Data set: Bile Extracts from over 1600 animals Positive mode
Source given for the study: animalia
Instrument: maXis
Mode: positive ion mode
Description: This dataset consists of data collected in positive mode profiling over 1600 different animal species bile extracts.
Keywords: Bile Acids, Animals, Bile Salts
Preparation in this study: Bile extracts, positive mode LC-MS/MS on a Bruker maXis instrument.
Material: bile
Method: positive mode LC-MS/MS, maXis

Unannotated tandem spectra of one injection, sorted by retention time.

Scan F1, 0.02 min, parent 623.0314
623.032 ... 1000
540.006 ... 988
477.991 ... 437
558.016 ... 340
475.993 ... 256
393.971 ... 246
455.988 ... 201
413.977 ... 139
415.972 ... 133
541.008 ... 130
331.953 ... 92
351.961 ... 91
457.984 ... 85
289.944 ... 67
290.927 ... 58
373.962 ... 56
478.987 ... 56
602.028 ... 48
333.948 ... 46
291.941 ... 44
352.939 ... 43
416.965 ... 41

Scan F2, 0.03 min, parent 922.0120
922.015 ... 1000
686.145 ... 42
677.972 ... 40
301.125 ... 39

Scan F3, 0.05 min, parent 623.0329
540.007 ... 1000
623.031 ... 995
477.989 ... 324
558.017 ... 292
393.969 ... 219
475.994 ... 196
455.987 ... 194
415.974 ... 143
541.011 ... 114
413.980 ... 114
331.956 ... 106
351.959 ... 105
289.940 ... 77
457.984 ... 65
373.963 ... 55
333.944 ... 50
395.963 ... 49
479.001 ... 46
291.935 ... 45
559.025 ... 42
247.934 ... 40
290.929 ... 37

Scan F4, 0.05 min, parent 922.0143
922.013 ... 1000
255.907 ... 44

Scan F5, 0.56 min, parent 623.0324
540.006 ... 1000
623.032 ... 779
477.989 ... 414
558.015 ... 347
393.969 ... 248
475.993 ... 237
413.977 ... 174
455.984 ... 171
415.972 ... 151
331.953 ... 141
541.008 ... 115
351.962 ... 105
289.945 ... 84
457.975 ... 71
353.951 ... 60
478.985 ... 58
290.928 ... 53
352.945 ... 53
269.939 ... 52
395.971 ... 51
373.973 ... 51
329.959 ... 50

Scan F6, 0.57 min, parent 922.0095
922.020 ... 1000
169.984 ... 88
265.008 ... 58
660.819 ... 51
722.052 ... 50

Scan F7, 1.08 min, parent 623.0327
540.006 ... 1000
623.034 ... 980
477.991 ... 427
558.017 ... 384
393.968 ... 289
475.992 ... 242
455.985 ... 185
415.968 ... 158
413.976 ... 139
331.954 ... 128
541.008 ... 95
351.958 ... 79
289.943 ... 77
457.982 ... 70
478.996 ... 66
559.022 ... 55
353.952 ... 55
333.952 ... 53
395.960 ... 47
269.939 ... 47
290.927 ... 46
311.948 ... 44

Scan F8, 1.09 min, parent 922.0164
922.012 ... 1000
644.021 ... 44

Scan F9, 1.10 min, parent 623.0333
540.006 ... 1000
623.033 ... 926
477.988 ... 439
558.017 ... 360
475.994 ... 235
393.969 ... 225
455.986 ... 215
413.975 ... 161
415.970 ... 149
331.954 ... 143
541.005 ... 123
351.959 ... 96
289.949 ... 70
478.984 ... 67
457.981 ... 63
329.955 ... 62
333.947 ... 60
291.939 ... 58
373.964 ... 54
353.959 ... 52
559.023 ... 50
269.938 ... 49

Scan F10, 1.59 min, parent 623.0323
540.007 ... 1000
623.033 ... 867
477.989 ... 388
558.017 ... 361
393.969 ... 246
475.993 ... 244
455.986 ... 237
413.979 ... 213
415.972 ... 144
541.011 ... 124
331.953 ... 121
351.960 ... 105
289.944 ... 86
457.982 ... 69
478.988 ... 64
287.946 ... 59
395.965 ... 58
333.946 ... 54
125.992 ... 47
391.981 ... 45
416.971 ... 44
373.965 ... 43

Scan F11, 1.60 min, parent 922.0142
922.016 ... 1000
301.141 ... 45
311.928 ... 45

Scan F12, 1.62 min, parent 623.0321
540.007 ... 1000
623.032 ... 830
477.988 ... 416
558.015 ... 294
393.970 ... 234
475.991 ... 226
455.987 ... 203
331.956 ... 146
413.976 ... 137
415.970 ... 136
541.003 ... 134
289.943 ... 87
351.960 ... 76
291.940 ... 65
457.983 ... 64
329.959 ... 59
290.932 ... 55
478.988 ... 52
269.941 ... 47
559.023 ... 45
373.968 ... 44
395.966 ... 44

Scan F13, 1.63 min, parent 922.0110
922.009 ... 1000
539.383 ... 50
316.931 ... 49
548.876 ... 44
523.903 ... 43
652.913 ... 42
643.998 ... 38

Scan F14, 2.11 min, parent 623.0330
540.008 ... 1000
623.034 ... 796
477.989 ... 389
558.017 ... 307
393.971 ... 249
475.994 ... 195
455.987 ... 171
541.011 ... 152
413.976 ... 137
331.953 ... 127
415.975 ... 127
351.961 ... 108
289.946 ... 87
287.944 ... 65
457.982 ... 64
269.936 ... 59
125.990 ... 56
478.988 ... 55
329.957 ... 51
395.962 ... 48
353.958 ... 47
416.957 ... 42

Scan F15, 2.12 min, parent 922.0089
922.016 ... 1000
643.952 ... 59
638.878 ... 58

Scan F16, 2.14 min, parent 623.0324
540.005 ... 1000
623.031 ... 837
558.017 ... 373
477.988 ... 364
475.994 ... 237
393.973 ... 214
455.988 ... 212
413.977 ... 157
415.973 ... 151
331.954 ... 120
541.009 ... 103
351.956 ... 94
289.945 ... 78
457.982 ... 74
353.959 ... 63
352.947 ... 62
478.989 ... 59
290.929 ... 51
395.961 ... 50
287.946 ... 50
333.955 ... 48
269.939 ... 46

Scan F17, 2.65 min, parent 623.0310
540.006 ... 1000
623.032 ... 965
477.988 ... 401
558.018 ... 346
393.970 ... 270
455.991 ... 218
475.994 ... 192
413.976 ... 156
415.974 ... 133
541.008 ... 118
331.950 ... 91
289.946 ... 78
478.984 ... 63
351.953 ... 62
559.017 ... 61
457.982 ... 55
373.965 ... 53
291.935 ... 49
204.971 ... 49
353.951 ... 48
395.961 ... 48
333.951 ... 44

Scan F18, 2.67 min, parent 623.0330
540.005 ... 1000
623.033 ... 937
477.988 ... 406
558.020 ... 311
393.970 ... 272
475.993 ... 266
455.984 ... 215
413.974 ... 139
415.971 ... 137
331.951 ... 126
541.007 ... 114
351.961 ... 98
289.945 ... 77
457.988 ... 77
478.980 ... 66
125.993 ... 64
311.950 ... 58
395.967 ... 56
291.938 ... 55
353.955 ... 54
352.943 ... 52
290.928 ... 48

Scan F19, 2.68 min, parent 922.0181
922.012 ... 1000
301.076 ... 645
303.074 ... 141
302.076 ... 128
623.048 ... 69
644.011 ... 69
300.999 ... 53
789.951 ... 53
226.023 ... 40
662.839 ... 37

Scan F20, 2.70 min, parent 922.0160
922.006 ... 1000
301.074 ... 664
302.072 ... 98
509.043 ... 61
457.977 ... 50
666.267 ... 48
305.106 ... 47
620.231 ... 47
789.958 ... 45

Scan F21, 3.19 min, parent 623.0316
540.006 ... 1000
623.032 ... 856
477.990 ... 483
558.014 ... 325
475.998 ... 219
393.971 ... 213
455.981 ... 181
413.976 ... 155
415.973 ... 147
331.955 ... 143
541.008 ... 116
351.959 ... 84
289.944 ... 69
290.927 ... 68
457.980 ... 67
559.019 ... 64
287.953 ... 60
329.956 ... 58
353.957 ... 58
395.969 ... 56
373.965 ... 52
333.947 ... 51

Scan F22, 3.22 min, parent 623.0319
540.007 ... 1000
623.033 ... 886
477.990 ... 380
558.019 ... 359
393.970 ... 262
475.995 ... 235
455.989 ... 206
415.973 ... 192
413.978 ... 141
541.005 ... 129
331.955 ... 117
351.957 ... 90
457.984 ... 62
289.941 ... 59
478.995 ... 57
353.956 ... 57
395.969 ... 54
373.961 ... 54
559.013 ... 53
290.931 ... 51
287.948 ... 49
204.974 ... 45

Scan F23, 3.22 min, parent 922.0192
922.015 ... 1000
212.106 ... 50
564.544 ... 49
500.269 ... 47
507.094 ... 47

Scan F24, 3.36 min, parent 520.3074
219.113 ... 1000
191.119 ... 402
290.150 ... 322
120.082 ... 227
220.118 ... 105
185.131 ... 91
157.125 ... 78
211.151 ... 58
143.123 ... 54
231.177 ... 51
375.226 ... 49
228.164 ... 46
192.126 ... 45
245.123 ... 43
104.110 ... 42
403.239 ... 42
163.113 ... 39
263.140 ... 37
216.143 ... 36
291.156 ... 34
476.150 ... 34
195.162 ... 33

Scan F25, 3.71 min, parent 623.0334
540.006 ... 1000
623.032 ... 898
477.990 ... 416
558.019 ... 295
393.970 ... 220
455.988 ... 216
475.993 ... 191
541.010 ... 150
331.954 ... 148
413.975 ... 146
415.968 ... 140
351.958 ... 105
289.943 ... 71
353.956 ... 65
287.944 ... 63
290.925 ... 63
395.969 ... 56
457.981 ... 54
478.983 ... 53
329.953 ... 53
391.974 ... 52
269.938 ... 50

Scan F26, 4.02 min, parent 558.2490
558.249 ... 1000
522.220 ... 55
523.242 ... 44
148.004 ... 32
335.233 ... 24
238.146 ... 21
393.005 ... 20
227.115 ... 18
336.244 ... 18
411.123 ... 18
555.214 ... 18
149.139 ... 17
470.847 ... 17
160.079 ... 17
461.341 ... 17

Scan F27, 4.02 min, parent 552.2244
148.004 ... 1000
534.209 ... 919
411.255 ... 743
536.272 ... 652
536.244 ... 574
501.263 ... 477
500.271 ... 426
518.223 ... 419
518.269 ... 399
412.238 ... 318
536.194 ... 304
322.144 ... 284
461.148 ... 264
281.047 ... 257
185.056 ... 247
136.056 ... 243
183.122 ... 243
550.311 ... 243
418.280 ... 236
359.243 ... 233
253.132 ... 230
196.105 ... 226

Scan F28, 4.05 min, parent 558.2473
558.247 ... 1000
522.211 ... 84
556.227 ... 53
229.099 ... 51
555.741 ... 51
162.033 ... 50
181.884 ... 49
220.966 ... 49
107.967 ... 48
206.094 ... 47
143.084 ... 46
247.075 ... 45

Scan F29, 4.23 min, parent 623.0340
540.005 ... 1000
623.031 ... 850
477.990 ... 431
558.017 ... 354
393.970 ... 254
475.993 ... 224
455.985 ... 208
415.972 ... 143
541.010 ... 138
331.955 ... 136
413.971 ... 135
351.963 ... 100
457.986 ... 94
289.941 ... 93
287.949 ... 63
353.951 ... 59
290.929 ... 57
559.021 ... 49
204.971 ... 48
269.930 ... 47
395.966 ... 45
478.988 ... 44

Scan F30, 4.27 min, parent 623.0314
623.031 ... 1000
540.006 ... 955
477.988 ... 355
558.017 ... 326
393.971 ... 215
475.994 ... 198
455.987 ... 198
541.008 ... 144
415.970 ... 133
413.976 ... 128
331.953 ... 101
351.960 ... 79
289.943 ... 75
457.981 ... 56
478.981 ... 54
353.952 ... 47
395.965 ... 44
287.949 ... 41
373.963 ... 41
290.931 ... 36
329.958 ... 35
269.937 ... 35

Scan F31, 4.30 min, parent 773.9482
462.266 ... 1000
480.276 ... 416
463.270 ... 287
498.289 ... 260
337.254 ... 187
481.280 ... 146
464.269 ... 92
516.298 ... 87
499.288 ... 74
338.254 ... 43
482.276 ... 39
319.241 ... 35
500.287 ... 34
517.302 ... 32
208.064 ... 24

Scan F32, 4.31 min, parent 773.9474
462.266 ... 1000
480.278 ... 465
463.269 ... 309
498.288 ... 247
337.253 ... 192
481.282 ... 130
464.268 ... 87
499.290 ... 81
516.297 ... 67
338.255 ... 37
482.291 ... 37
319.240 ... 34
517.299 ... 34
500.291 ... 28
320.242 ... 21
208.065 ... 20

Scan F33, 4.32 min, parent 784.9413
538.280 ... 1000
462.267 ... 973
480.281 ... 375
463.269 ... 325
539.282 ... 293
520.271 ... 260
337.245 ... 258
498.293 ... 214
502.260 ... 168
481.282 ... 159
540.276 ... 115
464.271 ... 92
413.260 ... 79
499.287 ... 74
521.276 ... 73
338.258 ... 51
484.235 ... 51
319.239 ... 49
503.262 ... 47
516.292 ... 47
538.115 ... 44
227.146 ... 42

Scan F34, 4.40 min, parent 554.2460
554.243 ... 1000
162.020 ... 273
413.270 ... 170
536.247 ... 90
395.258 ... 87
474.308 ... 81
537.249 ... 76
148.007 ... 73
518.235 ... 73
164.008 ... 54
484.256 ... 52
516.273 ... 52
536.198 ... 49
520.230 ... 45
538.214 ... 43
538.261 ... 41
413.214 ... 37
534.251 ... 36
337.230 ... 35
227.130 ... 34
440.245 ... 32
242.974 ... 31

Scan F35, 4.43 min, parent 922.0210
922.014 ... 1000
560.262 ... 292
538.292 ... 59
561.253 ... 58
744.203 ... 58
772.004 ... 55

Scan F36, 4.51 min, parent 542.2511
542.254 ... 1000
524.247 ... 55
320.234 ... 38
148.000 ... 33
320.262 ... 32
173.092 ... 32
418.979 ... 32
227.107 ... 30
172.040 ... 27
522.294 ... 27
206.107 ... 25

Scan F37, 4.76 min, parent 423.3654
405.361 ... 1000
423.369 ... 796
406.364 ... 330
114.106 ... 132
346.304 ... 130
421.354 ... 128
222.190 ... 86
157.110 ... 85
421.273 ... 80
407.358 ... 78
347.314 ... 74
346.270 ... 72
264.203 ... 66
177.161 ... 66
249.023 ... 64
250.170 ... 63
403.336 ... 62
98.065 ... 62
116.100 ... 60
344.288 ... 60
218.205 ... 56
306.256 ... 54

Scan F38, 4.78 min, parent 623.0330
540.006 ... 1000
623.031 ... 919
558.017 ... 344
477.989 ... 304
393.975 ... 280
475.995 ... 261
455.986 ... 175
413.974 ... 169
331.955 ... 121
415.971 ... 98
457.979 ... 86
541.000 ... 77
351.962 ... 68
289.947 ... 66
291.935 ... 60
478.985 ... 54
353.952 ... 53
559.016 ... 50
416.956 ... 47
311.950 ... 47
371.967 ... 46
333.953 ... 44

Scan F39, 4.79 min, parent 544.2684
544.267 ... 1000
526.251 ... 20
538.247 ... 13
518.210 ... 12
289.185 ... 11
170.062 ... 11
481.242 ... 10
132.916 ... 9
508.262 ... 9
339.267 ... 8
213.163 ... 8
524.206 ... 7
539.264 ... 7
542.242 ... 7

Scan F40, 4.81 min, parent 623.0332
540.007 ... 1000
623.031 ... 778
477.989 ... 339
558.017 ... 295
475.993 ... 253
393.969 ... 223
455.987 ... 173
415.970 ... 158
541.005 ... 145
413.977 ... 138
331.953 ... 94
457.982 ... 69
351.961 ... 67
478.989 ... 58
290.927 ... 57
289.943 ... 56
373.964 ... 48
391.975 ... 47
353.953 ... 46
333.950 ... 46
329.950 ... 44
269.936 ... 43

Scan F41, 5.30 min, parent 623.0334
540.006 ... 1000
623.031 ... 771
477.989 ... 374
558.014 ... 313
393.973 ... 247
475.993 ... 223
455.989 ... 173
415.973 ... 135
331.954 ... 123
413.978 ... 119
541.007 ... 111
351.959 ... 88
289.941 ... 55
353.960 ... 52
333.946 ... 50
539.878 ... 48
479.000 ... 47
373.962 ... 47
291.938 ... 46
493.987 ... 45
457.989 ... 42
395.968 ... 39

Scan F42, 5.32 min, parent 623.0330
540.005 ... 1000
623.034 ... 885
477.988 ... 345
558.017 ... 319
393.967 ... 241
475.995 ... 239
455.989 ... 182
415.972 ... 149
413.974 ... 144
331.958 ... 134
541.003 ... 114
351.959 ... 99
287.946 ... 72
125.992 ... 69
289.941 ... 65
291.939 ... 63
457.979 ... 58
329.958 ... 56
373.958 ... 53
478.982 ... 52
290.925 ... 47
394.968 ... 45

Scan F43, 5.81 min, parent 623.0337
540.006 ... 1000
623.031 ... 937
477.990 ... 352
558.014 ... 300
393.968 ... 249
475.996 ... 246
415.971 ... 192
455.986 ... 185
413.982 ... 147
331.954 ... 140
289.940 ... 132
541.003 ... 109
351.960 ... 101
539.906 ... 80
333.948 ... 73
457.982 ... 67
353.956 ... 56
395.967 ... 53
269.935 ... 51
291.937 ... 51
311.949 ... 50
125.991 ... 46

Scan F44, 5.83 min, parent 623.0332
540.006 ... 1000
623.031 ... 770
477.991 ... 364
558.019 ... 347
475.994 ... 245
393.972 ... 224
455.987 ... 214
413.977 ... 200
331.956 ... 171
415.973 ... 136
351.955 ... 104
541.014 ... 85
478.984 ... 74
373.964 ... 73
333.951 ... 71
329.958 ... 68
457.978 ... 63
287.947 ... 62
353.954 ... 59
289.947 ... 58
290.926 ... 56
245.936 ... 55

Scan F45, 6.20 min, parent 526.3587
526.365 ... 1000
184.078 ... 51
480.362 ... 48
135.002 ... 44
158.056 ... 39
342.312 ... 38
425.353 ... 37
508.347 ... 35
121.067 ... 35
132.082 ... 34
262.112 ... 34
252.098 ... 32
245.219 ... 30
385.331 ... 30
278.095 ... 29
152.060 ... 29
255.171 ... 29
140.046 ... 29
291.863 ... 28
272.159 ... 27
176.107 ... 27
211.102 ... 26

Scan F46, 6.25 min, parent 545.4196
545.419 ... 1000
543.402 ... 181
135.004 ... 101
138.906 ... 44
195.006 ... 42
485.325 ... 40
273.196 ... 39
104.111 ... 38
184.062 ... 38
525.346 ... 38

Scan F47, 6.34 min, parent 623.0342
623.032 ... 1000
540.005 ... 936
477.992 ... 412
558.018 ... 319
393.963 ... 206
455.983 ... 204
415.970 ... 201
475.991 ... 177
413.974 ... 145
541.000 ... 123
331.957 ... 104
289.943 ... 85
351.957 ... 84
457.990 ... 80
478.982 ... 68
373.964 ... 61
353.953 ... 54
291.937 ... 53
269.935 ... 51
557.925 ... 51
287.942 ... 46
539.814 ... 46

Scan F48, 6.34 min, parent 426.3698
426.372 ... 1000
218.147 ... 77
180.134 ... 75
295.190 ... 72
114.097 ... 63
189.152 ... 60
198.126 ... 60
397.078 ... 59
101.065 ... 54
149.132 ... 53
254.964 ... 53
135.003 ... 51
155.012 ... 50

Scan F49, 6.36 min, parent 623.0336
540.005 ... 1000
623.033 ... 905
477.990 ... 381
558.019 ... 326
393.969 ... 245
455.983 ... 172
475.995 ... 152
415.972 ... 147
413.978 ... 135
541.013 ... 114
289.945 ... 90
331.956 ... 81
478.982 ... 71
457.986 ... 69
349.964 ... 56
559.016 ... 51
351.957 ... 49
329.957 ... 47
204.974 ... 45
353.956 ... 43
291.936 ... 41
477.911 ... 40

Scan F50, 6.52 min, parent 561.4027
135.006 ... 1000
393.196 ... 917
123.116 ... 897
387.299 ... 845
143.068 ... 773
276.069 ... 722

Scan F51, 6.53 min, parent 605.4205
605.425 ... 1000
135.002 ... 53
160.929 ... 38
326.186 ... 38
465.290 ... 37

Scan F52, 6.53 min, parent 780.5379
184.074 ... 1000
146.983 ... 187
597.486 ... 117
780.550 ... 94
597.433 ... 78
124.995 ... 67
217.091 ... 61
162.011 ... 59
721.427 ... 59
302.892 ... 57
360.907 ... 54
666.481 ... 54
135.014 ... 53
725.568 ... 53
297.925 ... 52
320.888 ... 50
200.937 ... 49

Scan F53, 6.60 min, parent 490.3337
490.333 ... 1000
244.102 ... 149
488.377 ... 142
248.247 ... 82
218.087 ... 63
469.334 ... 61
135.119 ... 58
97.090 ... 54
181.017 ... 54

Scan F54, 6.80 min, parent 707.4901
184.075 ... 1000
707.490 ... 407
185.078 ... 125
644.026 ... 75
186.079 ... 46
704.572 ... 34
310.916 ... 34
167.986 ... 34
645.008 ... 34
211.126 ... 32
434.785 ... 32
555.941 ... 30
332.952 ... 30
135.006 ... 29
643.990 ... 29

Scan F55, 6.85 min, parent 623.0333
540.003 ... 1000
623.030 ... 941
477.991 ... 432
455.988 ... 289
475.993 ... 266
558.016 ... 258
393.973 ... 215
331.952 ... 184
413.977 ... 170
415.970 ... 164
541.015 ... 112
289.947 ... 109
352.937 ... 83
373.965 ... 81
351.962 ... 74
290.927 ... 69
478.987 ... 69
620.430 ... 69
333.942 ... 67
125.991 ... 66
395.964 ... 65
269.940 ... 65

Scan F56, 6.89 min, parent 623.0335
540.007 ... 1000
623.031 ... 867
477.987 ... 449
558.013 ... 344
393.969 ... 327
475.989 ... 244
455.987 ... 169
351.961 ... 166
415.970 ... 146
331.958 ... 126
541.024 ... 126
413.972 ... 122
353.956 ... 106
289.940 ... 86
395.971 ... 83
329.955 ... 77
478.987 ... 77
352.941 ... 70
457.956 ... 69
391.975 ... 62
620.444 ... 61
287.948 ... 59

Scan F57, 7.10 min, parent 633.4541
633.451 ... 1000
226.957 ... 67
299.191 ... 43
146.978 ... 39
181.952 ... 36
365.103 ... 33

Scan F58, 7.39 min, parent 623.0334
540.007 ... 1000
623.026 ... 897
477.984 ... 402
558.017 ... 326
393.966 ... 227
475.994 ... 227
455.994 ... 183
413.977 ... 120
415.971 ... 115
331.948 ... 107
541.001 ... 97
291.940 ... 78
539.913 ... 74
559.020 ... 74
457.986 ... 72
395.968 ... 68
351.957 ... 66
411.978 ... 62
289.942 ... 59
393.925 ... 58
416.959 ... 53
353.954 ... 50

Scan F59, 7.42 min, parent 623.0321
623.036 ... 1000
540.001 ... 892
477.986 ... 492
558.014 ... 320
475.987 ... 290
393.973 ... 258
455.986 ... 250
415.972 ... 195
331.952 ... 187
413.972 ... 124
351.957 ... 122
478.993 ... 101
541.004 ... 92
289.945 ... 77
395.970 ... 73
353.959 ... 67
329.955 ... 65
373.939 ... 65
247.934 ... 64
269.940 ... 60
125.995 ... 54
245.942 ... 53

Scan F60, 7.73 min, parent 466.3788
466.377 ... 1000
194.927 ... 36
433.461 ... 34
463.325 ... 33
197.990 ... 33

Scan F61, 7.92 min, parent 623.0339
540.006 ... 1000
623.026 ... 818
477.981 ... 438
475.997 ... 295
393.964 ... 246
558.011 ... 215
455.988 ... 180
415.970 ... 151
413.973 ... 125
541.013 ... 118
351.948 ... 91
289.938 ... 91
331.943 ... 87
290.932 ... 69
457.981 ... 62
269.932 ... 59
332.948 ... 54
391.981 ... 53
329.965 ... 52
226.953 ... 51
539.889 ... 51
333.952 ... 50

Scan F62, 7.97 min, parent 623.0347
540.004 ... 1000
623.026 ... 690
477.991 ... 418
455.990 ... 264
558.015 ... 257
475.995 ... 244
331.946 ... 217
393.971 ... 214
415.974 ... 172
413.970 ... 118
289.949 ... 83
559.024 ... 74
541.012 ... 71
329.965 ... 70
349.961 ... 64
391.972 ... 62
292.930 ... 60
478.973 ... 60
290.933 ... 60
539.914 ... 59
411.966 ... 58
351.961 ... 57

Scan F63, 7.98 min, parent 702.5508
184.072 ... 1000
329.250 ... 156
226.953 ... 136
184.031 ... 107
339.284 ... 85
266.281 ... 58
358.300 ... 56
367.312 ... 52
329.195 ... 49
300.841 ... 48
206.193 ... 44
562.533 ... 43
111.077 ... 43
643.955 ... 42
359.213 ... 41
405.255 ... 41
330.248 ... 40
192.958 ... 39
561.540 ... 39
